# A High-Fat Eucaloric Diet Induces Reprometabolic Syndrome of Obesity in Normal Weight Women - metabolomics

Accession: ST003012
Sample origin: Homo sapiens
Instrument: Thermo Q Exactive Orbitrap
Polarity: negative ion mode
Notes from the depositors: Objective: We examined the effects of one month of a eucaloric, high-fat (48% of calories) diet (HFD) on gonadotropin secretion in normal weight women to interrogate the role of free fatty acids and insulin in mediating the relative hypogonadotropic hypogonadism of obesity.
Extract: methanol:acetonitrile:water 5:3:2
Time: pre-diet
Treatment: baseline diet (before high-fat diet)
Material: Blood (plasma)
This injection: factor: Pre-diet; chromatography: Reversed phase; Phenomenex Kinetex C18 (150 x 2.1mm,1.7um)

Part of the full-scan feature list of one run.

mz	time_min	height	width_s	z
256.846	3.78	2.6e5	4	-
351.203	3.78	1.7e5	3	-
858.526	3.78	8.6e4	3	1
164.034	3.78	6.6e4	2	-
257.847	3.78	6.3e4	4	-
207.106	3.78	6.2e4	3	-
201.906	3.78	6.0e4	6	-
174.886	3.78	5.9e4	5	-
235.073	3.78	5.6e4	1	-
144.065	3.78	3.7e4	1	-
180.972	3.79	3.2e5	2	-
876.577	3.79	3.1e5	3	1
201.088	3.79	2.8e5	2	-
248.961	3.79	2.6e5	2	-
173.056	3.79	2.4e5	1	-
778.561	3.79	2.0e5	5	1
116.034	3.79	1.9e5	2	-
101.932	3.79	1.9e5	5	-
187.072	3.79	1.9e5	2	-
128.958	3.79	1.8e5	3	-
210.044	3.79	1.6e5	1	-
802.561	3.79	1.6e5	3	1
262.976	3.79	1.5e5	2	-
145.923	3.79	1.4e5	4	-
524.279	3.79	1.3e5	4	1
918.548	3.79	1.2e5	2	1
894.548	3.79	1.0e5	2	1
330.964	3.79	1.0e5	2	-
98.938	3.79	9.9e4	5	-
102.955	3.79	9.8e4	3	-
129.975	3.79	9.3e4	2	-
316.948	3.79	9.2e4	1	-
804.577	3.79	9.0e4	3	-
341.109	3.79	9.0e4	2	-
94.509	3.79	8.7e4	2	-
102.018	3.79	8.6e4	2	-
105.018	3.79	8.4e4	6	-
252.904	3.79	7.5e4	2	-
857.676	3.79	6.6e4	4	1
102.931	3.79	6.4e4	4	-
274.886	3.79	6.3e4	1	-
185.915	3.79	6.0e4	2	-
91.842	3.79	5.9e4	3	-
130.050	3.79	5.9e4	5	-
142.928	3.79	5.8e4	5	-
167.020	3.79	5.3e4	3	-
932.564	3.79	5.3e4	4	-
94.620	3.79	4.7e4	2	-
202.046	3.79	4.7e4	1	-
242.176	3.79	2.9e4	2	-
564.331	3.79	1.9e5	3	1
387.115	3.79	1.6e5	1	-
159.040	3.79	1.2e5	2	-
342.000	3.79	1.0e5	2	-
154.996	3.79	7.1e4	2	-
461.965	3.79	6.6e4	1	-
117.054	3.79	6.5e4	5	-
216.062	3.79	5.7e4	2	-
142.050	3.79	5.3e4	15	-
443.921	3.79	4.4e4	2	-
538.316	3.79	4.2e4	2	-
810.529	3.79	3.1e4	4	-
848.545	3.79	3.1e4	1	-
569.366	3.80	2.6e5	4	1
71.012	3.80	2.0e5	32	-
480.310	3.80	1.6e5	5	-
194.988	3.80	1.6e5	3	-
636.350	3.80	8.8e4	4	-
634.335	3.80	8.7e4	2	-
241.145	3.80	5.8e4	7	-
401.131	3.80	5.0e4	3	-
648.350	3.80	4.8e4	4	-
908.564	3.80	4.6e4	3	-
276.992	3.80	4.4e4	2	-
747.568	3.80	4.2e4	3	-
84.989	3.80	3.6e4	2	-
624.353	3.80	2.8e4	2	-
348.001	3.81	2.3e5	4	-
155.990	3.81	2.1e5	2	-
142.974	3.81	1.2e5	4	-
478.295	3.81	9.0e4	5	-
203.082	3.81	6.3e4	2	-
209.004	3.81	6.3e4	4	-
638.278	3.81	5.8e4	5	-
189.016	3.81	3.6e4	4	-
162.019	3.81	3.4e4	9	-
578.347	3.81	1.6e5	3	-
476.279	3.81	1.4e5	3	-
172.997	3.81	1.3e5	4	-
164.071	3.81	6.7e4	2	-
170.006	3.81	6.3e4	1	-
131.070	3.81	4.7e4	26	-
786.530	3.81	4.7e4	4	-
506.326	3.81	4.5e4	4	-
144.044	3.81	3.5e4	3	-
347.003	3.82	2.8e5	3	-
156.990	3.82	2.1e5	3	-
348.998	3.82	1.1e5	3	-
792.579	3.82	1.0e5	3	1
816.578	3.82	9.8e4	6	-
215.009	3.82	9.6e4	18	-
137.023	3.82	7.2e4	4	-
146.024	3.82	6.2e4	21	-
818.592	3.82	5.0e4	6	-
871.692	3.82	4.8e4	5	-
171.019	3.82	4.6e4	15	-
113.023	3.82	4.5e4	25	-
223.020	3.82	4.4e4	1	-
552.332	3.82	4.3e4	2	-
666.400	3.82	3.9e4	3	-
169.086	3.82	2.7e4	3	-
841.580	3.82	3.9e5	6	-
588.331	3.82	2.9e5	4	1
101.023	3.82	1.5e5	28	-
156.944	3.82	1.5e5	4	-
241.092	3.82	1.1e5	4	-
650.367	3.82	5.2e4	4	-
843.591	3.82	4.9e4	4	-
114.948	3.82	4.9e4	3	-
160.024	3.82	4.8e4	3	-
199.170	3.82	4.7e4	11	-
213.085	3.82	4.7e4	6	-
182.950	3.82	4.3e4	5	-
694.395	3.82	3.5e4	3	-
680.416	3.82	3.3e4	2	-
159.938	3.83	3.8e5	4	-
239.078	3.83	3.8e5	13	-
602.347	3.83	3.5e5	3	1
272.884	3.83	2.0e5	11	-
187.097	3.83	1.9e5	5	-
171.102	3.83	9.7e4	12	-
198.931	3.83	9.4e4	8	-
638.369	3.83	8.0e4	3	-
217.046	3.83	7.5e4	4	-
640.294	3.83	6.6e4	5	-
117.932	3.83	6.2e4	14	-
171.138	3.83	5.7e4	25	-
114.055	3.83	5.6e4	3	-
652.384	3.83	5.2e4	3	-
761.582	3.83	4.9e4	4	-
664.383	3.83	4.7e4	2	-
115.002	3.83	4.6e4	14	-
176.894	3.83	4.5e4	3	-
273.883	3.83	4.2e4	1	-
201.113	3.83	3.9e4	5	-
119.932	3.83	3.5e4	7	-
299.099	3.83	2.0e5	10	-
344.006	3.83	1.7e5	6	-
192.911	3.83	1.6e5	22	-
165.018	3.83	1.2e5	5	-
339.928	3.83	4.4e4	5	-
302.964	3.83	4.2e4	5	-
183.934	3.83	4.0e4	5	-
241.217	3.83	3.9e4	6	-
240.077	3.83	3.5e4	7	-
500.279	3.84	4.0e5	4	1
281.249	3.84	2.7e5	7	1
131.081	3.84	2.4e5	9	-
88.039	3.84	1.2e5	3	-
279.233	3.84	9.6e4	5	-
143.070	3.84	9.0e4	23	-
171.498	3.84	8.0e4	3	-
253.217	3.84	5.7e4	10	-
203.030	3.84	5.0e4	8	-
100.924	3.84	4.8e4	11	-
171.077	3.84	4.5e4	27	-
138.970	3.84	4.3e4	6	-
288.948	3.84	3.8e4	8	-
197.083	3.84	3.3e4	3	-
116.923	3.85	2.7e5	8	-
110.071	3.85	8.9e4	6	-
122.071	3.85	6.6e4	8	-
365.219	3.85	6.0e4	7	-
129.045	3.85	4.3e4	24	-
325.185	3.85	3.5e4	3	-
211.073	3.85	3.2e4	3	-
145.061	3.85	9.0e4	4	-
131.045	3.85	3.7e4	3	-
94.003	3.85	3.0e4	2	-
116.924	3.86	3.0e5	6	-
106.037	3.86	5.4e4	3	-
165.041	3.86	3.3e4	3	-
103.002	3.86	1.5e5	5	-
201.135	3.86	1.2e5	4	-
227.201	3.86	9.4e4	8	-
157.086	3.86	7.3e4	18	-
201.957	3.86	7.0e4	10	-
297.244	3.86	6.4e4	6	-
305.198	3.87	3.3e4	4	-
148.087	3.87	3.2e4	4	-
177.967	3.89	3.7e5	15	-
271.941	3.89	2.2e5	14	-
100.003	3.89	1.7e5	10	-
232.869	3.89	1.3e5	9	-
622.335	3.89	8.8e4	5	-
130.964	3.89	7.3e4	14	-
142.943	3.89	6.8e4	9	-
116.070	3.89	6.4e4	9	-
452.279	3.89	4.4e4	8	-
162.966	3.89	3.1e4	3	-
257.925	3.89	3.7e5	20	-
612.262	3.89	1.8e5	5	1
130.086	3.89	1.2e5	6	-
174.933	3.89	1.2e5	17	-
233.867	3.89	1.1e5	9	-
219.851	3.89	1.1e5	17	-
608.319	3.89	9.7e4	4	-
228.064	3.89	8.3e4	3	-
242.080	3.89	7.6e4	2	-
325.913	3.89	6.9e4	9	-
238.969	3.89	6.4e4	15	-
168.042	3.89	5.9e4	2	-
104.034	3.89	5.6e4	8	-
254.997	3.89	4.8e4	5	-
258.940	3.89	4.1e4	2	-
311.897	3.89	3.7e4	5	-
316.891	3.89	3.6e4	3	-
123.038	3.89	2.4e4	2	-
175.861	3.90	3.8e4	13	-
299.045	3.90	3.0e4	7	-
176.949	3.91	1.7e5	14	-
276.874	3.91	5.7e4	3	-
162.930	3.91	3.6e4	3	-
274.879	3.92	7.8e4	3	-
130.956	3.92	3.5e4	11	-
236.878	3.92	3.5e4	5	-
284.268	3.92	2.5e4	2	-
228.089	3.93	5.7e4	23	-
230.105	3.93	4.8e4	2	-
196.062	3.93	4.8e4	16	-
211.073	3.93	3.8e4	6	-
151.070	3.93	3.6e4	18	-
159.030	3.93	3.3e4	2	-
164.947	3.93	3.3e4	2	-
149.071	3.93	3.1e4	3	-
118.923	3.93	2.3e5	8	-
163.952	3.93	2.1e5	17	-
116.932	3.93	1.9e5	19	-
211.919	3.93	8.6e4	23	-
98.971	3.93	6.5e4	4	-
146.994	3.93	4.2e4	8	-
171.047	3.93	3.9e4	12	-
144.976	3.93	3.9e4	2	-
276.949	3.93	3.8e4	4	-
153.913	3.93	3.8e4	17	-
164.071	3.93	3.6e4	5	-
218.006	3.93	3.0e4	3	-
207.942	3.94	1.8e5	17	-
176.970	3.94	1.4e5	19	-
193.926	3.94	7.5e4	10	-
292.946	3.94	6.5e4	8	-
290.964	3.94	6.5e4	5	-
162.967	3.94	5.9e4	2	-
240.945	3.94	5.6e4	5	-
292.892	3.94	5.6e4	13	-
290.895	3.94	5.5e4	20	-
126.055	3.94	5.0e4	31	-
210.900	3.94	4.9e4	9	-
273.884	3.94	4.7e4	6	-
178.965	3.94	4.7e4	19	-
208.934	3.94	4.0e4	6	-
240.982	3.94	3.9e4	5	-
300.912	3.94	3.8e4	5	-
115.014	3.94	3.8e4	2	-
84.989	3.94	3.2e4	2	-
304.980	3.94	2.8e4	4	-
192.928	3.94	6.2e4	8	-
161.936	3.94	4.1e4	14	-
212.901	3.94	3.5e4	8	-
206.944	3.95	2.3e5	17	-
188.009	3.95	1.3e5	24	-
146.922	3.95	8.2e4	15	-
136.990	3.95	7.5e4	28	-
312.899	3.95	4.6e4	8	-
116.934	3.95	4.3e4	16	-
129.003	3.95	3.5e4	11	-
119.961	3.95	3.2e4	8	-
202.026	3.97	1.1e5	12	-
116.948	3.97	8.7e4	13	-
199.919	3.97	6.7e4	17	-
289.897	3.97	6.2e4	20	-
230.909	3.97	5.0e4	21	-
115.006	3.97	4.4e4	25	-
116.914	3.97	4.0e4	9	-
218.104	3.97	3.3e4	10	-
233.924	3.97	3.3e4	10	-
199.883	3.97	3.1e4	7	-
158.054	3.97	2.9e4	6	-
131.016	3.97	2.5e4	3	-
243.909	3.98	3.5e5	15	-
160.938	3.98	3.0e5	15	-
196.885	3.98	2.0e5	13	-
161.913	3.98	1.7e5	9	-
234.920	3.98	1.5e5	12	-
162.934	3.98	1.4e5	15	-
275.881	3.98	1.2e5	17	-
173.994	3.98	1.1e5	24	-
92.032	3.98	9.1e4	25	-
201.078	3.98	8.9e4	18	-
244.925	3.98	8.8e4	14	-
137.891	3.98	8.1e4	16	-
149.936	3.98	7.9e4	14	-
310.903	3.98	7.7e4	13	-
132.029	3.98	7.4e4	14	-
174.863	3.98	6.3e4	18	-
155.035	3.98	6.1e4	16	-
238.913	3.98	5.1e4	12	-
106.043	3.98	4.9e4	7	-
164.934	3.98	4.7e4	12	-
147.920	3.98	4.7e4	17	-
182.961	3.98	4.4e4	20	-
118.943	3.98	3.8e4	9	-
213.935	3.98	3.8e4	11	-
172.070	3.98	3.5e4	6	-
114.987	3.98	3.5e4	6	-
102.932	3.98	3.5e4	13	-
160.070	3.98	3.4e4	3	-
157.005	3.98	3.4e4	12	-
203.990	3.98	3.4e4	12	-
258.940	3.98	3.3e4	8	-
108.038	3.98	3.3e4	2	-
184.903	3.98	3.0e4	2	-
170.046	3.98	3.0e4	3	-
162.030	3.98	2.9e4	3	-
255.949	3.98	2.9e4	4	-
77.013	3.98	2.8e4	3	-
199.073	3.98	2.7e4	6	-
224.094	3.98	2.6e4	5	-
217.020	3.98	2.6e4	4	-
208.940	3.98	9.0e4	15	-
103.039	3.98	8.2e4	28	-
122.974	3.98	6.0e4	33	-
182.950	3.98	3.6e4	3	-
234.865	3.98	3.5e4	7	-
191.947	3.98	3.2e4	3	-
203.067	3.98	3.2e4	9	-
106.048	3.98	2.9e4	3	-
241.085	3.98	2.9e4	2	-
237.089	3.98	2.9e4	3	-
98.955	3.99	8.1e4	17	-
139.061	4.00	5.3e4	26	-
188.949	4.00	4.5e4	4	-
135.894	4.02	2.7e5	16	-
200.858	4.02	1.5e5	12	-
132.899	4.02	1.2e5	14	-
197.903	4.02	9.8e4	15	-
90.026	4.02	6.8e4	6	-
201.858	4.02	4.1e4	9	-
148.918	4.02	3.8e4	10	-
178.950	4.02	3.3e4	10	-
213.898	4.02	3.2e4	6	-
244.908	4.02	2.7e4	2	-
112.998	4.02	2.7e4	4	-
316.890	4.03	6.9e4	6	-
270.943	4.03	6.4e4	19	-
117.066	4.03	5.6e4	17	-
108.044	4.03	5.5e4	29	-
260.902	4.03	3.7e4	15	-
256.946	4.03	3.6e4	8	-
197.885	4.03	3.2e4	3	-
199.170	4.03	3.2e4	2	-
255.100	4.03	2.5e4	4	-
274.884	4.03	9.4e4	18	-
258.923	4.03	4.1e4	15	-
243.100	4.03	3.8e4	10	-
230.105	4.03	3.6e4	14	-
229.084	4.03	3.5e4	10	-
272.939	4.03	2.8e4	6	-
307.908	4.04	2.5e4	2	-
149.071	4.04	3.3e4	5	-
172.070	4.04	2.2e4	2	-
131.035	4.05	3.4e5	15	-
147.055	4.05	6.4e4	18	-
219.088	4.05	4.9e4	20	-
188.082	4.05	2.8e4	6	-
215.859	4.05	2.3e4	4	-
199.850	4.06	4.5e4	13	-
206.961	4.06	2.9e4	6	-
217.854	4.06	3.8e5	11	-
214.859	4.06	1.9e5	8	-
316.779	4.06	1.2e5	7	1
292.837	4.06	1.2e5	9	-
218.853	4.06	1.1e5	14	-
334.798	4.06	1.0e5	13	-
234.820	4.06	3.2e4	5	-
90.008	4.07	9.4e4	17	-
106.043	4.07	4.6e4	3	-
123.038	4.07	4.3e4	23	-
96.044	4.07	3.5e4	27	-
296.829	4.08	1.1e5	9	1
339.797	4.08	9.0e4	13	-
126.066	4.08	5.0e4	26	-
242.911	4.08	4.6e4	17	-
220.084	4.08	4.0e4	18	-
204.928	4.08	3.7e4	5	-
213.078	4.08	3.3e4	11	-
150.889	4.08	3.2e4	5	-
179.093	4.08	2.9e4	12	-
338.795	4.08	1.4e5	15	-
337.797	4.08	1.2e5	15	-
